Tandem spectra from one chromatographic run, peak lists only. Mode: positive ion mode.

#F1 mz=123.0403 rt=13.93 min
56.965, 100
58.961, 3
59.007, 3
70.013, 18
79.018, 66
79.055, 3
80.050, 4
81.070, 5
82.014, 4
82.023, 5
88.024, 9
91.025, 2
91.028, 6
95.050, 2
100.025, 24
102.034, 4
118.035, 6
123.041, 5

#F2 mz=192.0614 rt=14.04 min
68.943, 5
68.953, 2
68.983, 17
82.014, 15
86.993, 31
100.025, 43
105.004, 31
110.009, 10
118.035, 9
118.984, 2
123.014, 3
123.041, 5
123.964, 2
128.020, 100
141.051, 2
146.030, 15
151.035, 25
169.046, 3

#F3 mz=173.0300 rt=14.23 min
60.987, 9
67.055, 2
78.998, 8
80.993, 9
90.904, 7
97.008, 11
99.004, 47
100.025, 1
104.009, 6
120.024, 2
122.019, 100
131.086, 3
131.930, 2
132.004, 20
145.035, 12
149.940, 4
150.014, 78
173.030, 13

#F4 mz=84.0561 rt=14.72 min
56.050, 100
57.053, 21
57.083, 3
82.099, 3
84.056, 68

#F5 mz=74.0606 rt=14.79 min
56.050, 26
57.034, 2
57.071, 1
74.061, 100

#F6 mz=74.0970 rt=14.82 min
56.050, 80
57.034, 5
58.066, 2
74.097, 100

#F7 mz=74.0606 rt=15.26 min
56.050, 32
57.034, 2
74.061, 100

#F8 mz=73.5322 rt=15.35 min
51.534, 6
55.829, 7
56.050, 100
56.535, 7
57.795, 7
59.263, 7
67.978, 7
69.188, 7
69.782, 6

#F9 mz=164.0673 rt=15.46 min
50.941, 1
53.985, 1
72.938, 5
81.045, 2
82.014, 16
90.948, 3
91.055, 2
100.025, 100
104.099, 1
105.037, 3
113.964, 5
118.035, 30
123.040, 23
123.067, 2
136.046, 2
140.972, 4
141.051, 8
164.067, 3

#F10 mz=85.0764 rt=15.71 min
58.066, 13
68.050, 12
85.077, 100

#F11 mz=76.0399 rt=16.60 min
53.035, 1
56.889, 1
58.029, 20
58.066, 11
59.037, 61
62.639, 1
70.103, 1
76.040, 100

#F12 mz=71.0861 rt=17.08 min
50.219, 14
53.003, 61
54.034, 100
55.055, 31
56.050, 61

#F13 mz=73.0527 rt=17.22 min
56.050, 100
58.029, 32
73.053, 32

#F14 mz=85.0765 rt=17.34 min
58.066, 12
68.050, 22
85.077, 100

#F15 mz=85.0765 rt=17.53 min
58.066, 14
68.050, 16
70.879, 2
85.077, 100

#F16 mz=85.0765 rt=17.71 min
56.050, 2
57.045, 2
58.066, 15
68.050, 16
85.077, 100

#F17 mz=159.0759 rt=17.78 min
59.061, 2
66.034, 14
67.030, 3
71.061, 100
72.045, 6
76.934, 6
77.014, 3
87.056, 5
88.059, 3
91.030, 9
93.037, 3
105.045, 8
113.071, 30
117.960, 6
118.040, 12
119.048, 3
132.056, 18
136.050, 5

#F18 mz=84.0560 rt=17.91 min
53.003, 2
56.050, 100
57.054, 98

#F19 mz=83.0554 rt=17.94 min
56.050, 98
57.054, 100
66.035, 1
67.030, 1

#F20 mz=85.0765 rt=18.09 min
57.045, 2
58.066, 9
68.050, 17
80.947, 2
85.077, 100

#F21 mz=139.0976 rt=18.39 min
54.035, 13
55.055, 14
56.050, 27
69.045, 12
70.066, 25
72.081, 19
80.050, 15
81.045, 18
83.061, 16
95.061, 22
96.056, 21
96.081, 22
97.064, 26
97.076, 37
98.072, 24
112.087, 14
122.071, 42
139.098, 100

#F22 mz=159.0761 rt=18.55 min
56.050, 4
64.019, 4
66.034, 19
67.030, 2
71.061, 100
72.045, 5
72.081, 2
77.014, 4
80.038, 2
91.030, 10
93.037, 2
105.045, 10
113.071, 21
118.040, 16
119.048, 3
132.056, 19
136.050, 6
159.080, 10

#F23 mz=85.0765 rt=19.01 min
56.050, 3
58.066, 13
68.050, 15
74.990, 2
85.077, 100

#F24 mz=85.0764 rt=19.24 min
56.050, 3
57.045, 3
58.066, 14
68.050, 23
85.077, 100

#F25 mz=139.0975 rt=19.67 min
54.034, 10
55.055, 13
56.050, 24
68.050, 11
70.066, 20
72.081, 14
80.050, 13
81.045, 20
83.061, 12
95.061, 15
96.081, 12
97.064, 15
97.076, 35
98.072, 17
111.092, 10
112.087, 14
122.071, 56
139.098, 100

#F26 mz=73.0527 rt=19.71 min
54.034, 3
55.042, 2
56.022, 2
56.050, 100
58.029, 23
58.061, 3
59.960, 1
73.053, 23

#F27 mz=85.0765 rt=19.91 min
56.050, 2
58.066, 18
68.050, 22
85.077, 100

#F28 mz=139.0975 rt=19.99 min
54.035, 10
55.055, 14
56.050, 22
68.050, 10
70.066, 22
72.081, 18
80.050, 13
81.045, 22
95.061, 19
96.056, 12
97.064, 15
97.076, 41
98.072, 18
107.061, 10
111.092, 10
112.087, 14
122.071, 52
139.098, 100

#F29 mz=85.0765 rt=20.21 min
58.066, 14
68.050, 23
85.077, 100

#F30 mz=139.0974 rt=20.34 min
55.055, 15
56.050, 25
69.045, 11
70.066, 19
72.081, 16
72.938, 11
80.050, 12
81.045, 18
95.061, 14
97.064, 15
97.076, 35
98.072, 16
98.080, 11
107.061, 12
112.087, 17
122.071, 44
122.080, 13
139.098, 100

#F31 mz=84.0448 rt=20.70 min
56.050, 52
57.054, 66
67.030, 2
67.055, 1
84.045, 100

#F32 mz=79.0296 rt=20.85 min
52.019, 100
53.003, 4
66.034, 2
79.030, 11

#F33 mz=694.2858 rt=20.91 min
195.092, 29
209.108, 26
237.102, 23
417.171, 30
433.166, 21
445.165, 26
447.181, 32
461.197, 25
475.213, 37
503.208, 24
535.234, 48
563.265, 53
579.259, 30
595.255, 25
607.254, 21
608.295, 26
609.269, 27
622.278, 100

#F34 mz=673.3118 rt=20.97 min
401.176, 17
403.192, 12
415.191, 11
417.207, 17
429.171, 17
431.187, 23
433.239, 20
444.195, 14
445.202, 24
459.218, 61
460.225, 15
519.239, 15
547.270, 40
606.284, 82
607.291, 100
613.294, 15
644.274, 15
673.313, 17

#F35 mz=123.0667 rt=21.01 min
54.035, 16
55.030, 6
67.030, 4
68.050, 7
69.045, 3
79.055, 3
80.050, 5
81.045, 25
82.053, 100
83.056, 3
95.061, 8
96.045, 4
96.056, 9
96.064, 6
108.056, 2
108.068, 3
114.066, 2
123.067, 52

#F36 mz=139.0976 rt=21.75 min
55.055, 15
56.050, 31
56.943, 11
66.034, 12
70.066, 21
72.081, 16
80.050, 16
81.045, 22
95.061, 22
97.064, 14
97.076, 39
98.072, 17
98.080, 11
107.061, 12
112.087, 11
113.964, 12
122.071, 57
139.098, 100

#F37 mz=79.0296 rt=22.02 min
52.019, 100
53.003, 4
66.034, 3
79.030, 10

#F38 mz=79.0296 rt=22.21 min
52.019, 100
53.003, 4
66.034, 3
79.030, 12

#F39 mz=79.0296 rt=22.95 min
52.019, 100
53.003, 4
66.034, 2
79.030, 11

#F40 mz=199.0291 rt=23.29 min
60.987, 11
63.003, 23
72.987, 2
74.097, 2
78.998, 87
88.982, 2
97.008, 58
102.013, 3
106.992, 100
116.977, 2
120.024, 4
125.003, 95
130.008, 9
134.987, 1
148.018, 6
158.003, 64
176.013, 18
199.030, 2

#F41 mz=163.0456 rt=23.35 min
60.987, 4
71.930, 2
78.998, 4
80.946, 1
97.008, 5
99.004, 1
104.009, 1
120.024, 2
122.019, 13
122.071, 2
130.967, 1
138.034, 10
139.986, 1
140.030, 100
145.035, 1
148.977, 2
150.014, 1
163.046, 48

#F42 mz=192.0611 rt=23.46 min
64.928, 3
68.943, 9
68.953, 5
68.983, 17
82.014, 12
86.993, 28
100.025, 39
105.004, 29
110.009, 11
118.035, 11
123.014, 3
123.041, 4
123.965, 6
128.019, 100
140.030, 3
141.959, 3
146.030, 12
151.035, 15

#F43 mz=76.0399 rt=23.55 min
56.050, 1
58.029, 26
58.066, 14
63.928, 1
76.040, 100

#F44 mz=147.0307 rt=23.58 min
60.987, 14
62.983, 1
64.928, 5
78.998, 12
80.993, 1
82.989, 1
97.008, 12
99.004, 2
100.999, 1
106.005, 2
122.019, 4
123.964, 6
124.015, 100
142.025, 8
147.031, 10

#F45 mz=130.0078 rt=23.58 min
55.055, 1
55.935, 1
60.987, 11
67.936, 3
76.002, 1
78.998, 23
82.053, 2
84.045, 2
84.081, 3
85.007, 4
87.004, 2
97.008, 100
102.013, 2
113.964, 1
120.024, 26
125.003, 1
126.972, 1
130.008, 2

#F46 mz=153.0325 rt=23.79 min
56.965, 5
70.942, 100
70.980, 10
84.012, 5
88.953, 21
88.991, 15
89.002, 32
89.013, 5
98.008, 6
102.022, 20
107.001, 20
111.969, 51
112.018, 4
117.960, 10
120.033, 7
129.979, 21
130.017, 28
148.027, 5

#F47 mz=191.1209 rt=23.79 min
71.930, 16
72.938, 42
80.946, 35
90.948, 12
105.963, 46
113.964, 72
116.966, 61
122.020, 17
130.967, 16
131.974, 25
138.034, 20
139.982, 39
140.030, 100
148.977, 17
149.957, 12
150.014, 26
167.977, 42
168.025, 70

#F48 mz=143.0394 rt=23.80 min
50.972, 2
51.987, 1
56.965, 1
57.034, 3
60.005, 2
60.958, 7
60.987, 28
71.930, 2
78.998, 35
97.008, 73
97.029, 3
101.071, 15
102.013, 9
120.024, 100
125.024, 2
138.034, 9
143.040, 7

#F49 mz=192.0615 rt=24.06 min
64.928, 3
68.943, 4
68.953, 3
68.983, 20
72.938, 4
82.014, 13
86.993, 31
90.948, 4
100.025, 42
105.004, 31
110.009, 9
118.035, 11
123.014, 5
123.964, 5
128.019, 100
146.030, 17
151.035, 8
169.035, 4

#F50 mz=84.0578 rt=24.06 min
56.050, 80
67.030, 4
84.056, 100

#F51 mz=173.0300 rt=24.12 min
60.987, 11
71.930, 2
72.938, 2
78.998, 9
80.993, 11
89.940, 3
90.904, 6
97.008, 8
99.004, 45
104.009, 8
122.019, 100
131.930, 2
131.974, 2
132.004, 18
145.035, 2
149.940, 3
150.014, 83
173.030, 3

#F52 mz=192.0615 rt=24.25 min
68.943, 2
68.983, 16
72.938, 4
82.014, 13
86.993, 33
100.025, 41
105.004, 34
109.903, 3
110.009, 9
118.035, 11
123.014, 5
123.965, 7
128.020, 100
146.030, 19
148.977, 3
151.035, 3
168.977, 2
169.035, 4

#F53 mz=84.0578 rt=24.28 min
55.957, 2
56.050, 73
67.055, 3
77.964, 2
84.056, 100

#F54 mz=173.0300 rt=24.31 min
60.987, 11
71.930, 3
72.938, 3
78.998, 9
80.993, 10
89.940, 2
90.904, 10
97.008, 13
99.004, 48
104.009, 6
122.020, 100
131.930, 2
131.974, 3
132.004, 19
148.977, 2
149.941, 5
150.014, 90
173.030, 3

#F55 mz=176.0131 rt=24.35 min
60.987, 7
63.003, 3
78.998, 34
81.001, 3
84.960, 3
96.081, 2
97.008, 100
106.992, 34
120.024, 4
122.020, 1
125.003, 94
130.008, 3
135.067, 2
138.034, 3
148.018, 6
158.003, 20
166.029, 5
176.013, 13

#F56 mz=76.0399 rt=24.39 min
58.029, 32
58.066, 11
59.037, 1
76.040, 100

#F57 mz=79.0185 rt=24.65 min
55.789, 4
56.965, 100
58.505, 7
63.998, 7
67.511, 32
74.976, 4
76.516, 5
79.022, 17

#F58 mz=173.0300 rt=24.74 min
56.965, 2
60.987, 7
71.930, 2
72.938, 4
78.998, 9
80.993, 6
90.904, 20
97.008, 15
99.004, 48
104.009, 4
108.914, 2
122.019, 100
125.961, 2
131.930, 4
131.974, 4
132.004, 16
149.940, 10
150.014, 80

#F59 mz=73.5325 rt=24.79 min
53.373, 11
56.050, 100
56.058, 22
56.253, 9
57.034, 9
57.725, 10
68.771, 10
71.030, 20

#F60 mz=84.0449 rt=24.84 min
56.050, 19
67.030, 1
84.045, 100

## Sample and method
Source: Arabidopsis thaliana
Mass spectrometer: Q Exactive
Study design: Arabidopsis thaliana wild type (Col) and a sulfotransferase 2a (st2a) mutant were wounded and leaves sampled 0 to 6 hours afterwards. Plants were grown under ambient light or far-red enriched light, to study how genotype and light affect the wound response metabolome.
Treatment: wounding
Material: leaves
Genotype: wild type (Col)
Time: 3 h after wounding
Method: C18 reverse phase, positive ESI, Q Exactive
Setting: far-red enriched light
Extract: methanol-water (1:1)
Study: Athaliana WT mutant 0-6h positive mode
Accession: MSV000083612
